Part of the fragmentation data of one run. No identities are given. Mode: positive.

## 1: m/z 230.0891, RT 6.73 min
Mz:77.0432 y:7 | Mz:95.0537 y:10 | Mz:105.0396 y:81 |
Mz:106.0420 y:4 | Mz:117.0079 y:3 | Mz:160.9998 y:18 |
Mz:179.0112 y:38 | Mz:197.0232 y:75 | Mz:198.0251 y:3 |
Mz:211.0389 y:2 | Mz:215.0348 y:100 | Mz:216.0392 y:5

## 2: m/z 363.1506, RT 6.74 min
Mz:77.0429 y:2 | Mz:95.0546 y:4 | Mz:105.0392 y:100 |
Mz:106.0427 y:12 | Mz:161.0005 y:5 | Mz:163.0846 y:50 |
Mz:164.0877 y:16 | Mz:179.0122 y:11 | Mz:197.0231 y:19 |
Mz:215.0345 y:27 | Mz:216.0395 y:2 | Mz:243.1127 y:15 |
Mz:319.0673 y:3

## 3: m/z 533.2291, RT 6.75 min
Mz:105.0391 y:91 | Mz:106.0429 y:8 | Mz:163.0845 y:100 |
Mz:164.0876 y:11 | Mz:197.0233 y:10 | Mz:215.0345 y:15 |
Mz:301.1264 y:32 | Mz:319.0666 y:6 | Mz:362.1475 y:83 |
Mz:363.1508 y:11 | Mz:381.1218 y:14 | Mz:399.1328 y:56 |
Mz:400.1365 y:13 | Mz:503.1645 y:90 | Mz:504.1674 y:28 |
Mz:505.1700 y:6 | Mz:521.1759 y:29 | Mz:522.1800 y:9

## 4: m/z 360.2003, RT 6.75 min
Mz:95.0539 y:2 | Mz:105.0392 y:100 | Mz:106.0425 y:7 |
Mz:161.0000 y:3 | Mz:163.0847 y:94 | Mz:164.0879 y:9 |
Mz:179.0120 y:6 | Mz:197.0232 y:11 | Mz:215.0344 y:17

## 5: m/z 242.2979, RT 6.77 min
Mz:77.0427 y:7 | Mz:95.0544 y:9 | Mz:98.9929 y:5 |
Mz:105.0398 y:69 | Mz:106.0424 y:5 | Mz:115.0133 y:3 |
Mz:117.0070 y:4 | Mz:150.9931 y:5 | Mz:161.0001 y:17 |
Mz:163.0842 y:8 | Mz:179.0116 y:38 | Mz:197.0241 y:70 |
Mz:198.0254 y:6 | Mz:215.0342 y:100 | Mz:216.0379 y:14 |
Mz:233.0473 y:5 | Mz:239.0455 y:4 | Mz:242.2978 y:16

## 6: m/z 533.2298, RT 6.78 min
Mz:105.0393 y:80 | Mz:149.0679 y:9 | Mz:163.0845 y:100 |
Mz:164.0885 y:12 | Mz:197.0226 y:9 | Mz:215.0350 y:13 |
Mz:301.1266 y:27 | Mz:319.0661 y:9 | Mz:362.1487 y:60 |
Mz:381.1214 y:13 | Mz:399.1339 y:54 | Mz:400.1364 y:10 |
Mz:503.1652 y:78 | Mz:504.1684 y:28 | Mz:521.1760 y:29 |
Mz:522.1779 y:9 | Mz:530.4105 y:9 | Mz:531.3951 y:16

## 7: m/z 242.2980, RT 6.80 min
Mz:77.0419 y:5 | Mz:95.0553 y:5 | Mz:105.0397 y:73 |
Mz:106.0432 y:8 | Mz:161.0011 y:20 | Mz:162.0027 y:5 |
Mz:163.0843 y:8 | Mz:179.0131 y:38 | Mz:197.0241 y:84 |
Mz:198.0282 y:10 | Mz:199.0279 y:3 | Mz:201.0170 y:3 |
Mz:215.0348 y:100 | Mz:216.0388 y:10 | Mz:217.0852 y:3 |
Mz:233.0470 y:7 | Mz:239.0491 y:5 | Mz:242.2986 y:11

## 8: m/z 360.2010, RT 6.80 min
Mz:105.0393 y:93 | Mz:106.0426 y:7 | Mz:163.0849 y:100 |
Mz:164.0880 y:9 | Mz:179.0120 y:5 | Mz:197.0241 y:9 |
Mz:215.0353 y:12

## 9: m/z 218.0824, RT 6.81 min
Mz:77.0426 y:14 | Mz:95.0549 y:17 | Mz:105.0401 y:98 |
Mz:117.0069 y:7 | Mz:150.9921 y:8 | Mz:161.0019 y:27 |
Mz:179.0122 y:44 | Mz:193.0479 y:5 | Mz:197.0238 y:75 |
Mz:199.0742 y:6 | Mz:215.0347 y:100 | Mz:216.0411 y:7

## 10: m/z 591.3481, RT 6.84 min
Mz:89.0647 y:5 | Mz:133.0937 y:6 | Mz:144.0857 y:3 |
Mz:177.1226 y:4 | Mz:180.1123 y:34 | Mz:181.1152 y:4 |
Mz:214.0596 y:9 | Mz:247.2194 y:3 | Mz:301.1720 y:100 |
Mz:302.1751 y:20 | Mz:303.1874 y:14 | Mz:407.2267 y:4 |
Mz:451.2550 y:4 | Mz:466.2597 y:8 | Mz:495.2835 y:3 |
Mz:588.3607 y:5 | Mz:589.3690 y:4 | Mz:589.4214 y:8

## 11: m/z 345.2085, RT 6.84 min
Mz:105.0393 y:100 | Mz:106.0421 y:7 | Mz:135.0517 y:13 |
Mz:163.0849 y:91 | Mz:164.0888 y:8 | Mz:299.1692 y:2 |
Mz:343.2429 y:2

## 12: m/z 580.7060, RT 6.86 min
Mz:89.0648 y:9 | Mz:121.0715 y:3 | Mz:133.0936 y:12 |
Mz:144.0855 y:6 | Mz:166.1000 y:3 | Mz:177.1227 y:6 |
Mz:247.2187 y:6 | Mz:291.2468 y:3 | Mz:407.2262 y:6 |
Mz:451.2556 y:7 | Mz:495.2826 y:5 | Mz:569.3470 y:3 |
Mz:577.4338 y:5 | Mz:578.3967 y:10 | Mz:578.6996 y:41 |
Mz:578.8986 y:7 | Mz:579.0327 y:37 | Mz:580.7047 y:100

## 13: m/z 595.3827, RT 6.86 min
Mz:89.0640 y:5 | Mz:121.0720 y:3 | Mz:133.0934 y:11 |
Mz:144.0854 y:6 | Mz:166.0990 y:3 | Mz:177.1223 y:6 |
Mz:180.1124 y:9 | Mz:247.2192 y:5 | Mz:291.2482 y:3 |
Mz:301.1714 y:22 | Mz:302.1742 y:11 | Mz:407.2258 y:5 |
Mz:451.2546 y:7 | Mz:495.2825 y:5 | Mz:592.4213 y:4 |
Mz:593.3756 y:31 | Mz:593.7091 y:27 | Mz:595.3817 y:100

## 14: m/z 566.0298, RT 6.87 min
Mz:89.0642 y:7 | Mz:121.0713 y:5 | Mz:133.0939 y:12 |
Mz:144.0855 y:3 | Mz:146.0680 y:4 | Mz:166.0995 y:4 |
Mz:177.1212 y:7 | Mz:247.2196 y:6 | Mz:407.2252 y:7 |
Mz:451.2531 y:7 | Mz:495.2850 y:5 | Mz:562.4297 y:4 |
Mz:563.3812 y:6 | Mz:563.4310 y:8 | Mz:563.5251 y:4 |
Mz:564.0222 y:56 | Mz:564.3578 y:54 | Mz:566.0282 y:100

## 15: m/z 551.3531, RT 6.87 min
Mz:89.0649 y:10 | Mz:121.0714 y:5 | Mz:133.0931 y:14 |
Mz:144.0851 y:4 | Mz:177.1220 y:6 | Mz:247.2201 y:6 |
Mz:251.0944 y:4 | Mz:261.1604 y:7 | Mz:325.2167 y:4 |
Mz:363.1992 y:4 | Mz:407.2262 y:8 | Mz:451.2516 y:10 |
Mz:495.2848 y:7 | Mz:548.3964 y:7 | Mz:549.3477 y:81 |
Mz:549.4039 y:20 | Mz:549.6812 y:70 | Mz:551.3529 y:100

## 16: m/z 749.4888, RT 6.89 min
Mz:89.0643 y:2 | Mz:133.0931 y:4 | Mz:144.0849 y:2 |
Mz:149.1405 y:2 | Mz:166.0998 y:2 | Mz:177.1221 y:3 |
Mz:195.1484 y:2 | Mz:247.2194 y:3 | Mz:291.2482 y:2 |
Mz:341.3026 y:2 | Mz:359.3144 y:16 | Mz:360.3185 y:2 |
Mz:407.2251 y:2 | Mz:451.2531 y:2 | Mz:746.4796 y:4 |
Mz:746.9842 y:4 | Mz:747.4895 y:2 | Mz:749.4883 y:100

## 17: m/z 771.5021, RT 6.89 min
Mz:89.0641 y:2 | Mz:133.0934 y:4 | Mz:144.0851 y:2 |
Mz:166.1000 y:2 | Mz:177.1219 y:3 | Mz:188.1145 y:1 |
Mz:247.2199 y:3 | Mz:291.2476 y:2 | Mz:337.2227 y:1 |
Mz:397.2587 y:1 | Mz:399.3080 y:4 | Mz:407.2247 y:2 |
Mz:451.2529 y:2 | Mz:495.2830 y:1 | Mz:768.4944 y:4 |
Mz:769.0009 y:4 | Mz:769.5119 y:3 | Mz:771.5030 y:100

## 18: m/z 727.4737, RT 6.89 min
Mz:89.0645 y:2 | Mz:121.0712 y:1 | Mz:133.0930 y:4 |
Mz:144.0849 y:2 | Mz:166.0997 y:2 | Mz:177.1221 y:2 |
Mz:188.1136 y:1 | Mz:210.1297 y:1 | Mz:247.2192 y:3 |
Mz:291.2477 y:2 | Mz:407.2253 y:2 | Mz:451.2551 y:2 |
Mz:495.2828 y:1 | Mz:724.4646 y:4 | Mz:724.5289 y:1 |
Mz:724.9684 y:4 | Mz:725.4727 y:2 | Mz:727.4742 y:100

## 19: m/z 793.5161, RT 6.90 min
Mz:89.0643 y:2 | Mz:133.0932 y:5 | Mz:144.0847 y:3 |
Mz:166.0997 y:2 | Mz:177.1224 y:2 | Mz:247.2200 y:3 |
Mz:291.2478 y:3 | Mz:407.2246 y:2 | Mz:433.2854 y:3 |
Mz:451.2553 y:2 | Mz:451.2966 y:7 | Mz:452.3008 y:2 |
Mz:495.2837 y:1 | Mz:790.5079 y:4 | Mz:791.0203 y:4 |
Mz:791.5253 y:3 | Mz:791.5856 y:3 | Mz:793.5167 y:100

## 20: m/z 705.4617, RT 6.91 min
Mz:89.0648 y:2 | Mz:121.0720 y:1 | Mz:133.0936 y:4 |
Mz:144.0853 y:2 | Mz:147.0891 y:1 | Mz:166.0997 y:2 |
Mz:177.1227 y:2 | Mz:188.1147 y:1 | Mz:247.2198 y:3 |
Mz:291.2487 y:2 | Mz:365.1569 y:2 | Mz:407.2251 y:2 |
Mz:451.2541 y:2 | Mz:495.2831 y:1 | Mz:702.4499 y:4 |
Mz:702.9556 y:4 | Mz:703.4581 y:2 | Mz:705.4612 y:100

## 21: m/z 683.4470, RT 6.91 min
Mz:89.0647 y:2 | Mz:121.0719 y:1 | Mz:133.0930 y:3 |
Mz:144.0859 y:2 | Mz:165.1008 y:1 | Mz:166.1000 y:2 |
Mz:177.1222 y:2 | Mz:188.1150 y:1 | Mz:247.2200 y:3 |
Mz:291.2480 y:2 | Mz:407.2267 y:2 | Mz:451.2556 y:2 |
Mz:495.2825 y:1 | Mz:680.4373 y:6 | Mz:680.4962 y:1 |
Mz:680.9398 y:4 | Mz:681.4412 y:3 | Mz:683.4470 y:100

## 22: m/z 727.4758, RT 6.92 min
Mz:89.0643 y:2 | Mz:121.0715 y:1 | Mz:133.0934 y:4 |
Mz:144.0850 y:2 | Mz:166.0996 y:2 | Mz:177.1226 y:2 |
Mz:188.1146 y:1 | Mz:221.1520 y:1 | Mz:247.2205 y:3 |
Mz:291.2483 y:3 | Mz:407.2263 y:2 | Mz:451.2547 y:2 |
Mz:495.2820 y:1 | Mz:724.4666 y:4 | Mz:724.5295 y:1 |
Mz:724.9706 y:4 | Mz:725.4758 y:2 | Mz:727.4753 y:100

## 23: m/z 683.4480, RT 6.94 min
Mz:89.0646 y:2 | Mz:121.0719 y:1 | Mz:133.0937 y:3 |
Mz:144.0858 y:2 | Mz:166.1003 y:2 | Mz:177.1234 y:2 |
Mz:188.1145 y:1 | Mz:247.2202 y:3 | Mz:291.2490 y:2 |
Mz:363.1979 y:1 | Mz:407.2263 y:2 | Mz:451.2558 y:2 |
Mz:495.2845 y:1 | Mz:680.4389 y:5 | Mz:680.4958 y:1 |
Mz:680.9431 y:3 | Mz:681.4449 y:2 | Mz:683.4484 y:100

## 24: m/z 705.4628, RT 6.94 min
Mz:89.0646 y:2 | Mz:121.0719 y:1 | Mz:133.0936 y:4 |
Mz:144.0854 y:2 | Mz:166.1004 y:2 | Mz:177.1227 y:2 |
Mz:188.1143 y:1 | Mz:221.1518 y:1 | Mz:247.2208 y:3 |
Mz:291.2490 y:2 | Mz:365.1585 y:1 | Mz:407.2273 y:1 |
Mz:451.2551 y:2 | Mz:495.2848 y:1 | Mz:702.4533 y:4 |
Mz:702.9561 y:4 | Mz:703.4609 y:2 | Mz:705.4630 y:100

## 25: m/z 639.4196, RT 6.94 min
Mz:89.0645 y:2 | Mz:121.0708 y:1 | Mz:133.0937 y:4 |
Mz:144.0858 y:2 | Mz:166.1006 y:1 | Mz:177.1228 y:2 |
Mz:247.2202 y:3 | Mz:291.2501 y:2 | Mz:363.1978 y:1 |
Mz:407.2272 y:1 | Mz:451.2562 y:2 | Mz:495.2829 y:1 |
Mz:636.4112 y:6 | Mz:636.4706 y:1 | Mz:636.9113 y:4 |
Mz:637.4111 y:3 | Mz:637.9163 y:1 | Mz:639.4194 y:100

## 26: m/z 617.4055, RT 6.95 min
Mz:89.0642 y:2 | Mz:121.0719 y:1 | Mz:133.0939 y:4 |
Mz:144.0859 y:1 | Mz:166.1009 y:1 | Mz:177.1229 y:2 |
Mz:247.2206 y:2 | Mz:291.2487 y:2 | Mz:319.2436 y:2 |
Mz:407.2283 y:2 | Mz:451.2567 y:2 | Mz:495.2837 y:1 |
Mz:540.0378 y:1 | Mz:614.3963 y:7 | Mz:614.8953 y:5 |
Mz:615.4014 y:3 | Mz:615.8990 y:1 | Mz:617.4051 y:100

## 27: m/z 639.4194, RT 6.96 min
Mz:89.0651 y:2 | Mz:121.0714 y:1 | Mz:133.0936 y:3 |
Mz:144.0854 y:2 | Mz:147.0894 y:1 | Mz:166.1007 y:1 |
Mz:177.1223 y:2 | Mz:188.1147 y:1 | Mz:221.1508 y:1 |
Mz:247.2195 y:3 | Mz:291.2491 y:2 | Mz:407.2252 y:2 |
Mz:451.2562 y:2 | Mz:495.2842 y:1 | Mz:636.4109 y:6 |
Mz:636.9124 y:4 | Mz:637.4093 y:3 | Mz:639.4191 y:100

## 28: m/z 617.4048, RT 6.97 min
Mz:89.0646 y:1 | Mz:121.0713 y:1 | Mz:133.0937 y:3 |
Mz:144.0858 y:1 | Mz:166.0999 y:1 | Mz:177.1220 y:1 |
Mz:247.2197 y:2 | Mz:291.2494 y:1 | Mz:319.2426 y:6 |
Mz:320.2472 y:1 | Mz:407.2263 y:1 | Mz:451.2544 y:1 |
Mz:495.2858 y:1 | Mz:540.0372 y:1 | Mz:614.3944 y:6 |
Mz:614.8974 y:4 | Mz:615.4006 y:2 | Mz:617.4047 y:100

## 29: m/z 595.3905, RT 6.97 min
Mz:89.0647 y:3 | Mz:121.0721 y:1 | Mz:133.0938 y:3 |
Mz:144.0856 y:2 | Mz:147.0893 y:1 | Mz:165.1009 y:1 |
Mz:166.1003 y:1 | Mz:177.1225 y:2 | Mz:247.2197 y:2 |
Mz:291.2476 y:1 | Mz:407.2271 y:1 | Mz:451.2543 y:1 |
Mz:495.2825 y:1 | Mz:592.3826 y:8 | Mz:592.8832 y:5 |
Mz:593.3850 y:3 | Mz:593.4310 y:1 | Mz:595.3901 y:100

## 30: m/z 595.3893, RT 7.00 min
Mz:89.0650 y:2 | Mz:121.0713 y:2 | Mz:133.0928 y:3 |
Mz:144.0850 y:2 | Mz:149.1040 y:1 | Mz:166.1006 y:1 |
Mz:177.1225 y:1 | Mz:247.2205 y:2 | Mz:279.2495 y:1 |
Mz:291.2491 y:1 | Mz:407.2272 y:1 | Mz:451.2557 y:2 |
Mz:495.2845 y:1 | Mz:592.3807 y:8 | Mz:592.8841 y:4 |
Mz:593.3837 y:4 | Mz:593.4311 y:3 | Mz:595.3901 y:100

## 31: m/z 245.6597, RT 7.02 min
Mz:81.0744 y:24 | Mz:109.1062 y:35 | Mz:119.0934 y:29 |
Mz:121.1084 y:26 | Mz:131.0925 y:21 | Mz:133.1077 y:25 |
Mz:135.1246 y:23 | Mz:145.1093 y:27 | Mz:147.1264 y:28 |
Mz:159.1258 y:38 | Mz:161.1404 y:32 | Mz:173.0998 y:31 |
Mz:198.1278 y:26 | Mz:206.1373 y:21 | Mz:207.1338 y:100 |
Mz:213.1740 y:21 | Mz:216.1391 y:30 | Mz:225.1447 y:95

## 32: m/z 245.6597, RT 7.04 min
Mz:81.0729 y:15 | Mz:93.0741 y:21 | Mz:95.0906 y:18 |
Mz:105.0767 y:17 | Mz:107.0906 y:22 | Mz:115.0125 y:17 |
Mz:119.0912 y:24 | Mz:121.1067 y:23 | Mz:133.1090 y:30 |
Mz:135.1244 y:27 | Mz:145.1065 y:19 | Mz:159.1262 y:24 |
Mz:161.1426 y:25 | Mz:197.1301 y:22 | Mz:207.1331 y:67 |
Mz:216.1416 y:35 | Mz:225.1436 y:100 | Mz:234.1511 y:35

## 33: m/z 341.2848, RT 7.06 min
Mz:95.0907 y:2 | Mz:105.0390 y:20 | Mz:107.0898 y:1 |
Mz:119.0888 y:2 | Mz:121.1103 y:2 | Mz:135.1243 y:2 |
Mz:147.1261 y:2 | Mz:159.1262 y:2 | Mz:161.1406 y:2 |
Mz:163.0851 y:15 | Mz:175.1588 y:2 | Mz:252.2832 y:4 |
Mz:264.2830 y:31 | Mz:265.2866 y:7 | Mz:321.2754 y:2 |
Mz:339.2416 y:2 | Mz:339.2863 y:4 | Mz:341.2847 y:100

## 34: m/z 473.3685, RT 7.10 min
Mz:133.1084 y:1 | Mz:135.1260 y:1 | Mz:165.1001 y:3 |
Mz:431.2710 y:1 | Mz:449.2806 y:3 | Mz:450.2861 y:1 |
Mz:470.2685 y:1 | Mz:471.2702 y:1 | Mz:471.3377 y:1 |
Mz:473.3700 y:100

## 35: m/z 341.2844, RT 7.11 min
Mz:83.0897 y:2 | Mz:95.0908 y:2 | Mz:105.0391 y:24 |
Mz:106.0432 y:3 | Mz:119.0935 y:2 | Mz:145.1071 y:2 |
Mz:153.1367 y:2 | Mz:163.0842 y:32 | Mz:164.0878 y:3 |
Mz:181.0478 y:2 | Mz:207.0635 y:2 | Mz:251.0943 y:2 |
Mz:264.2805 y:2 | Mz:321.2282 y:12 | Mz:322.2311 y:4 |
Mz:335.2086 y:5 | Mz:339.2391 y:60 | Mz:341.2839 y:100

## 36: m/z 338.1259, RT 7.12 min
Mz:69.0744 y:15 | Mz:95.0909 y:17 | Mz:109.1074 y:20 |
Mz:110.9819 y:10 | Mz:121.1079 y:24 | Mz:153.1341 y:12 |
Mz:177.1757 y:14 | Mz:217.0863 y:11 | Mz:233.0843 y:11 |
Mz:235.1849 y:14 | Mz:245.1162 y:12 | Mz:251.0919 y:12 |
Mz:277.1082 y:21 | Mz:321.2281 y:100 | Mz:322.2298 y:25 |
Mz:335.2098 y:21 | Mz:338.1276 y:82

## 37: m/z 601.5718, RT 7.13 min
Mz:135.1239 y:11 | Mz:139.1192 y:13 | Mz:149.1409 y:12 |
Mz:153.1363 y:14 | Mz:163.1575 y:11 | Mz:167.1524 y:12 |
Mz:177.1738 y:9 | Mz:181.1687 y:10 | Mz:185.1638 y:8 |
Mz:195.1855 y:10 | Mz:233.0915 y:12 | Mz:247.2559 y:44 |
Mz:248.2594 y:9 | Mz:265.2675 y:77 | Mz:266.2710 y:16 |
Mz:283.2792 y:100 | Mz:284.2823 y:22 | Mz:381.1153 y:14

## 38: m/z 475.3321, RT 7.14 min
Mz:165.0996 y:11 | Mz:472.3224 y:12 | Mz:472.8256 y:9 |
Mz:473.3704 y:100 | Mz:475.3328 y:68

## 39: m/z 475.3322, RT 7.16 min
Mz:89.0638 y:2 | Mz:133.0935 y:3 | Mz:165.1004 y:19 |
Mz:166.1016 y:3 | Mz:472.3219 y:18 | Mz:472.8263 y:12 |
Mz:473.3698 y:93 | Mz:475.3329 y:100

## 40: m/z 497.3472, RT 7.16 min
Mz:89.0645 y:2 | Mz:98.9904 y:3 | Mz:133.0927 y:3 |
Mz:137.0664 y:1 | Mz:155.0194 y:10 | Mz:165.1007 y:2 |
Mz:166.1008 y:1 | Mz:173.0290 y:1 | Mz:177.1223 y:1 |
Mz:241.2295 y:1 | Mz:335.2064 y:1 | Mz:339.2384 y:1 |
Mz:357.2520 y:2 | Mz:481.3557 y:2 | Mz:494.3400 y:10 |
Mz:494.8388 y:10 | Mz:495.3374 y:10 | Mz:497.3470 y:100

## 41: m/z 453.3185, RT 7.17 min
Mz:89.0636 y:3 | Mz:121.1102 y:1 | Mz:133.0936 y:5 |
Mz:151.0836 y:3 | Mz:177.1227 y:1 | Mz:181.0471 y:1 |
Mz:233.0817 y:2 | Mz:241.2303 y:3 | Mz:251.0959 y:3 |
Mz:277.1103 y:3 | Mz:339.2416 y:2 | Mz:428.2916 y:2 |
Mz:433.3607 y:2 | Mz:450.3080 y:32 | Mz:450.8111 y:21 |
Mz:451.3141 y:10 | Mz:451.8111 y:1 | Mz:453.3188 y:100

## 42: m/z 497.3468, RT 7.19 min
Mz:89.0640 y:2 | Mz:98.9890 y:3 | Mz:133.0936 y:3 |
Mz:137.0667 y:1 | Mz:144.0849 y:2 | Mz:155.0189 y:6 |
Mz:177.1222 y:1 | Mz:251.0943 y:1 | Mz:317.1967 y:2 |
Mz:335.2077 y:4 | Mz:339.2370 y:4 | Mz:340.2418 y:1 |
Mz:357.2497 y:4 | Mz:375.2615 y:1 | Mz:494.3370 y:11 |
Mz:494.8392 y:7 | Mz:495.3377 y:6 | Mz:497.3468 y:100

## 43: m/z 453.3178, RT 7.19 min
Mz:85.1031 y:2 | Mz:89.0650 y:2 | Mz:95.0905 y:1 |
Mz:133.0929 y:3 | Mz:135.1248 y:1 | Mz:177.1192 y:1 |
Mz:207.0656 y:2 | Mz:233.0825 y:2 | Mz:251.0945 y:3 |
Mz:275.1247 y:2 | Mz:277.1093 y:2 | Mz:357.2467 y:1 |
Mz:428.2979 y:2 | Mz:428.7946 y:2 | Mz:450.3087 y:30 |
Mz:450.8103 y:23 | Mz:451.3124 y:9 | Mz:453.3185 y:100

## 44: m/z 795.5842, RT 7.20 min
Mz:793.5665 y:1 | Mz:795.5851 y:100

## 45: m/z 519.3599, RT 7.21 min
Mz:85.1053 y:1 | Mz:89.0652 y:2 | Mz:95.0904 y:1 |
Mz:133.0932 y:2 | Mz:144.0853 y:1 | Mz:145.1085 y:1 |
Mz:149.1418 y:1 | Mz:161.1400 y:1 | Mz:166.1002 y:1 |
Mz:177.1208 y:2 | Mz:221.1495 y:1 | Mz:251.0427 y:1 |
Mz:289.1764 y:1 | Mz:357.2462 y:1 | Mz:516.3531 y:8 |
Mz:516.8523 y:5 | Mz:517.3973 y:27 | Mz:519.3600 y:100

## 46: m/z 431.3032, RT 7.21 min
Mz:89.0642 y:3 | Mz:149.1416 y:3 | Mz:161.1407 y:5 |
Mz:207.0656 y:5 | Mz:233.0813 y:6 | Mz:251.0944 y:7 |
Mz:253.2096 y:5 | Mz:271.2199 y:19 | Mz:277.1103 y:7 |
Mz:289.2309 y:3 | Mz:406.2794 y:6 | Mz:406.7838 y:3 |
Mz:413.3264 y:5 | Mz:428.2957 y:35 | Mz:428.7950 y:41 |
Mz:429.3414 y:100 | Mz:429.7952 y:3 | Mz:431.3030 y:79

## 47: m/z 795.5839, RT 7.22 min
Mz:793.5669 y:1 | Mz:795.5842 y:100

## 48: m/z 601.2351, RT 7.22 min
Mz:89.0655 y:2 | Mz:133.0926 y:3 | Mz:177.1222 y:1 |
Mz:233.0909 y:23 | Mz:234.0940 y:3 | Mz:261.1213 y:1 |
Mz:283.2779 y:1 | Mz:299.2746 y:1 | Mz:357.2997 y:1 |
Mz:362.2542 y:1 | Mz:381.1149 y:26 | Mz:382.1176 y:6 |
Mz:479.1922 y:14 | Mz:480.1963 y:4 | Mz:598.4146 y:1 |
Mz:599.4036 y:2 | Mz:599.4236 y:2 | Mz:601.2348 y:100

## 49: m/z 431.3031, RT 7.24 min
Mz:89.0634 y:7 | Mz:133.0929 y:4 | Mz:205.1039 y:3 |
Mz:207.0648 y:6 | Mz:233.0826 y:7 | Mz:251.0925 y:8 |
Mz:252.1779 y:4 | Mz:271.2212 y:4 | Mz:277.1103 y:8 |
Mz:321.1406 y:3 | Mz:365.1646 y:4 | Mz:406.2820 y:5 |
Mz:413.3281 y:3 | Mz:428.2944 y:52 | Mz:428.7964 y:49 |
Mz:429.3007 y:28 | Mz:429.3410 y:100 | Mz:431.3033 y:82

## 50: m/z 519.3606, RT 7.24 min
Mz:89.0638 y:2 | Mz:95.0909 y:1 | Mz:133.0930 y:3 |
Mz:135.1245 y:1 | Mz:163.1575 y:1 | Mz:177.1205 y:1 |
Mz:333.2068 y:1 | Mz:335.2087 y:1 | Mz:481.3948 y:1 |
Mz:516.3527 y:9 | Mz:516.8528 y:6 | Mz:517.3979 y:31 |
Mz:517.8584 y:1 | Mz:519.3602 y:100

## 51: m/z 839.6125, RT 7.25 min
Mz:133.0934 y:1 | Mz:837.5968 y:1 | Mz:839.6132 y:100

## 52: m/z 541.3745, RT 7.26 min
Mz:85.1063 y:1 | Mz:89.0640 y:2 | Mz:133.0930 y:3 |
Mz:144.0842 y:1 | Mz:147.0525 y:1 | Mz:165.0635 y:1 |
Mz:166.0986 y:1 | Mz:177.1213 y:2 | Mz:221.1497 y:1 |
Mz:333.2073 y:1 | Mz:357.2969 y:2 | Mz:538.2806 y:2 |
Mz:538.3647 y:7 | Mz:538.8674 y:5 | Mz:539.2825 y:1 |
Mz:539.3694 y:2 | Mz:539.8743 y:1 | Mz:541.3746 y:100

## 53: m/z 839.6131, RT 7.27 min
Mz:133.0938 y:1 | Mz:837.5984 y:2 | Mz:839.6132 y:100

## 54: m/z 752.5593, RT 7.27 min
Mz:751.5565 y:100 | Mz:752.5602 y:33

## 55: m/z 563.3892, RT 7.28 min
Mz:89.0647 y:2 | Mz:133.0931 y:3 | Mz:177.1219 y:2 |
Mz:560.3813 y:7 | Mz:560.8809 y:4 | Mz:561.4264 y:76 |
Mz:563.3887 y:100

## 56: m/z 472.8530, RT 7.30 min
Mz:89.0645 y:42 | Mz:95.0902 y:23 | Mz:107.0918 y:23 |
Mz:133.0932 y:100 | Mz:144.0867 y:46 | Mz:147.1253 y:27 |
Mz:159.1261 y:24 | Mz:177.1222 y:59 | Mz:207.0643 y:41 |
Mz:233.0825 y:33 | Mz:251.0938 y:59 | Mz:277.1134 y:51 |
Mz:289.1787 y:29 | Mz:333.2041 y:24 | Mz:355.2355 y:28 |
Mz:373.2490 y:33 | Mz:377.2322 y:28 | Mz:450.3123 y:36

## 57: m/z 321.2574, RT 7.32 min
Mz:81.0733 y:7 | Mz:95.0907 y:8 | Mz:113.0653 y:9 |
Mz:161.0761 y:5 | Mz:163.0364 y:8 | Mz:169.0605 y:4 |
Mz:181.0498 y:4 | Mz:205.0897 y:8 | Mz:207.0654 y:12 |
Mz:208.0695 y:6 | Mz:217.1210 y:5 | Mz:233.0832 y:10 |
Mz:235.1334 y:5 | Mz:251.0925 y:15 | Mz:277.1150 y:7 |
Mz:296.7115 y:7 | Mz:318.7261 y:20 | Mz:321.2570 y:100

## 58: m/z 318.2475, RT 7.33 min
Mz:95.0900 y:26 | Mz:141.1346 y:47 | Mz:149.0675 y:46 |
Mz:150.0718 y:36 | Mz:161.0742 y:37 | Mz:163.0355 y:29 |
Mz:181.0488 y:28 | Mz:187.0750 y:26 | Mz:189.0535 y:32 |
Mz:205.0975 y:36 | Mz:207.0668 y:79 | Mz:219.1388 y:27 |
Mz:225.0776 y:20 | Mz:227.1177 y:24 | Mz:233.0833 y:64 |
Mz:251.0933 y:100 | Mz:277.1109 y:81 | Mz:296.2057 y:25

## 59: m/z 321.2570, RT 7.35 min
Mz:81.0751 y:4 | Mz:109.1065 y:5 | Mz:135.1240 y:5 |
Mz:145.0221 y:5 | Mz:161.0731 y:6 | Mz:161.1391 y:4 |
Mz:163.0362 y:7 | Mz:189.0515 y:5 | Mz:207.0653 y:17 |
Mz:217.1240 y:5 | Mz:233.0790 y:6 | Mz:247.0949 y:5 |
Mz:251.0942 y:14 | Mz:277.1106 y:5 | Mz:278.1146 y:5 |
Mz:318.7263 y:16 | Mz:319.2260 y:8 | Mz:321.2559 y:100

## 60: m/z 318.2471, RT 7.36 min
Mz:95.0903 y:30 | Mz:105.0399 y:35 | Mz:123.1229 y:32 |
Mz:141.1341 y:63 | Mz:145.0262 y:25 | Mz:149.0669 y:30 |
Mz:150.0712 y:23 | Mz:161.0753 y:27 | Mz:163.0362 y:28 |
Mz:181.0485 y:25 | Mz:183.0884 y:31 | Mz:207.0654 y:46 |
Mz:217.1244 y:41 | Mz:233.0817 y:43 | Mz:237.1502 y:23 |
Mz:251.0946 y:100 | Mz:277.1108 y:57 | Mz:296.2116 y:26

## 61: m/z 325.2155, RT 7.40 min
Mz:93.0750 y:5 | Mz:105.0371 y:3 | Mz:105.0767 y:4 |
Mz:109.1068 y:4 | Mz:121.1070 y:5 | Mz:147.1312 y:2 |
Mz:185.0595 y:3 | Mz:207.0614 y:3 | Mz:215.0388 y:3 |
Mz:269.1498 y:14 | Mz:293.0895 y:5 | Mz:325.2158 y:100

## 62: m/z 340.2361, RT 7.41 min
Mz:105.0386 y:20 | Mz:161.0718 y:8 | Mz:163.0353 y:10 |
Mz:163.0848 y:13 | Mz:189.0547 y:7 | Mz:205.1024 y:7 |
Mz:207.0653 y:15 | Mz:225.0765 y:8 | Mz:227.1171 y:9 |
Mz:233.0820 y:19 | Mz:249.1323 y:9 | Mz:251.0936 y:31 |
Mz:277.1099 y:22 | Mz:280.2799 y:9 | Mz:298.2901 y:13 |
Mz:318.2231 y:13 | Mz:321.1390 y:10 | Mz:340.2364 y:100

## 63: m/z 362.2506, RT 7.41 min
Mz:105.0381 y:4 | Mz:161.0738 y:9 | Mz:163.0374 y:5 |
Mz:181.0481 y:6 | Mz:183.0880 y:7 | Mz:189.0532 y:7 |
Mz:207.0633 y:13 | Mz:225.0782 y:6 | Mz:233.0833 y:15 |
Mz:249.1271 y:5 | Mz:251.0924 y:28 | Mz:259.0995 y:4 |
Mz:271.1449 y:7 | Mz:277.1112 y:21 | Mz:303.1268 y:5 |
Mz:321.1378 y:9 | Mz:340.2370 y:6 | Mz:362.2524 y:100

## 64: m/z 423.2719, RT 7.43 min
Mz:134.9914 y:11 | Mz:153.0027 y:43 | Mz:162.9878 y:33 |
Mz:180.9990 y:100 | Mz:182.0026 y:4 | Mz:199.0105 y:16 |
Mz:237.0653 y:4

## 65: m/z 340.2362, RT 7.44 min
Mz:105.0378 y:15 | Mz:161.0739 y:7 | Mz:163.0369 y:8 |
Mz:163.0819 y:8 | Mz:181.0469 y:6 | Mz:183.0883 y:8 |
Mz:189.0537 y:9 | Mz:207.0660 y:16 | Mz:233.0822 y:14 |
Mz:249.1291 y:7 | Mz:251.0921 y:34 | Mz:277.1092 y:16 |
Mz:280.2782 y:30 | Mz:298.2899 y:42 | Mz:299.2932 y:9 |
Mz:318.2235 y:12 | Mz:321.1409 y:7 | Mz:340.2366 y:100

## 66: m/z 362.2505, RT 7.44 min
Mz:105.0395 y:8 | Mz:161.0704 y:5 | Mz:163.0360 y:9 |
Mz:163.0831 y:7 | Mz:183.0877 y:5 | Mz:189.0527 y:7 |
Mz:205.0998 y:6 | Mz:207.0634 y:14 | Mz:225.0773 y:7 |
Mz:233.0833 y:15 | Mz:249.1269 y:4 | Mz:251.0932 y:29 |
Mz:271.1456 y:8 | Mz:277.1105 y:25 | Mz:321.1385 y:9 |
Mz:340.2407 y:15 | Mz:340.7400 y:8 | Mz:362.2511 y:100

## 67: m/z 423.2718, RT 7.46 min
Mz:134.9911 y:10 | Mz:153.0029 y:42 | Mz:162.9876 y:33 |
Mz:180.9991 y:100 | Mz:182.0029 y:4 | Mz:199.0104 y:16 |
Mz:237.0644 y:4

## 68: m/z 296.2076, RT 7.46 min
Mz:119.0074 y:13 | Mz:145.0245 y:11 | Mz:148.0649 y:17 |
Mz:161.0734 y:27 | Mz:163.0364 y:36 | Mz:181.0472 y:38 |
Mz:183.0861 y:32 | Mz:189.0528 y:32 | Mz:205.1012 y:29 |
Mz:207.0648 y:55 | Mz:208.0699 y:9 | Mz:225.0780 y:21 |
Mz:233.0821 y:40 | Mz:251.0919 y:79 | Mz:252.0982 y:10 |
Mz:274.1949 y:22 | Mz:277.1089 y:58 | Mz:296.2087 y:100

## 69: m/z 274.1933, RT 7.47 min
Mz:139.0591 y:18 | Mz:145.0255 y:18 | Mz:161.0727 y:59 |
Mz:163.0358 y:54 | Mz:181.0480 y:31 | Mz:183.0880 y:42 |
Mz:189.0538 y:26 | Mz:192.9667 y:45 | Mz:207.0642 y:65 |
Mz:210.9774 y:89 | Mz:226.9758 y:30 | Mz:228.9895 y:100 |
Mz:233.0813 y:28 | Mz:247.0013 y:19 | Mz:251.0920 y:67 |
Mz:257.0594 y:21 | Mz:267.0435 y:30 | Mz:274.1937 y:63

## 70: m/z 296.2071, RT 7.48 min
Mz:93.0751 y:7 | Mz:100.9958 y:7 | Mz:126.0497 y:5 |
Mz:139.0599 y:11 | Mz:145.0239 y:8 | Mz:161.0739 y:20 |
Mz:163.0357 y:30 | Mz:181.0476 y:20 | Mz:183.0885 y:31 |
Mz:189.0554 y:11 | Mz:205.1012 y:9 | Mz:207.0646 y:54 |
Mz:225.0759 y:12 | Mz:233.0810 y:37 | Mz:251.0925 y:47 |
Mz:274.1911 y:9 | Mz:277.1094 y:31 | Mz:296.2085 y:100

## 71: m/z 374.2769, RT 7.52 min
Mz:81.0749 y:6 | Mz:89.0646 y:8 | Mz:95.0900 y:5 |
Mz:109.1072 y:6 | Mz:112.0345 y:17 | Mz:121.0396 y:6 |
Mz:131.0081 y:30 | Mz:133.0952 y:6 | Mz:149.0198 y:37 |
Mz:149.0675 y:12 | Mz:167.0313 y:18 | Mz:197.1275 y:8 |
Mz:223.0596 y:8 | Mz:263.2483 y:8 | Mz:319.2094 y:15 |
Mz:337.2214 y:100 | Mz:338.2245 y:16 | Mz:355.2328 y:16

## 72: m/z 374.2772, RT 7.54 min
Mz:81.0746 y:8 | Mz:89.0652 y:9 | Mz:95.0907 y:7 |
Mz:98.9798 y:7 | Mz:105.0383 y:6 | Mz:109.1064 y:7 |
Mz:112.0339 y:16 | Mz:131.0076 y:41 | Mz:149.0197 y:47 |
Mz:149.0677 y:16 | Mz:167.0311 y:27 | Mz:197.1298 y:10 |
Mz:223.0602 y:13 | Mz:263.2516 y:11 | Mz:319.2101 y:17 |
Mz:337.2213 y:100 | Mz:338.2233 y:17 | Mz:355.2344 y:14

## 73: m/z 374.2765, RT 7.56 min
Mz:81.0729 y:7 | Mz:95.0903 y:7 | Mz:107.0908 y:5 |
Mz:112.0332 y:10 | Mz:123.1217 y:5 | Mz:131.0079 y:30 |
Mz:149.0196 y:47 | Mz:149.0675 y:13 | Mz:167.0312 y:20 |
Mz:197.1286 y:9 | Mz:206.1354 y:7 | Mz:223.0601 y:9 |
Mz:263.2513 y:9 | Mz:319.2107 y:19 | Mz:320.2166 y:6 |
Mz:337.2211 y:100 | Mz:338.2234 y:19 | Mz:355.2307 y:12

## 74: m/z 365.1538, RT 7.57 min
Mz:98.9810 y:11 | Mz:149.0215 y:9 | Mz:177.1320 y:6 |
Mz:189.0553 y:6 | Mz:189.1278 y:9 | Mz:195.1448 y:9 |
Mz:198.1371 y:20 | Mz:207.0639 y:10 | Mz:207.0808 y:11 |
Mz:233.0796 y:7 | Mz:251.0900 y:10 | Mz:271.1460 y:7 |
Mz:321.2453 y:13 | Mz:322.2490 y:7 | Mz:362.2477 y:12 |
Mz:362.7505 y:10 | Mz:363.2610 y:6 | Mz:365.1540 y:100

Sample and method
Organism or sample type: Homo sapiens
Instrument: impact
Preparation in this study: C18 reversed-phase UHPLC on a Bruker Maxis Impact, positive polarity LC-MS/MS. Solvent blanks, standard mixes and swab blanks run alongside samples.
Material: Urine
Method: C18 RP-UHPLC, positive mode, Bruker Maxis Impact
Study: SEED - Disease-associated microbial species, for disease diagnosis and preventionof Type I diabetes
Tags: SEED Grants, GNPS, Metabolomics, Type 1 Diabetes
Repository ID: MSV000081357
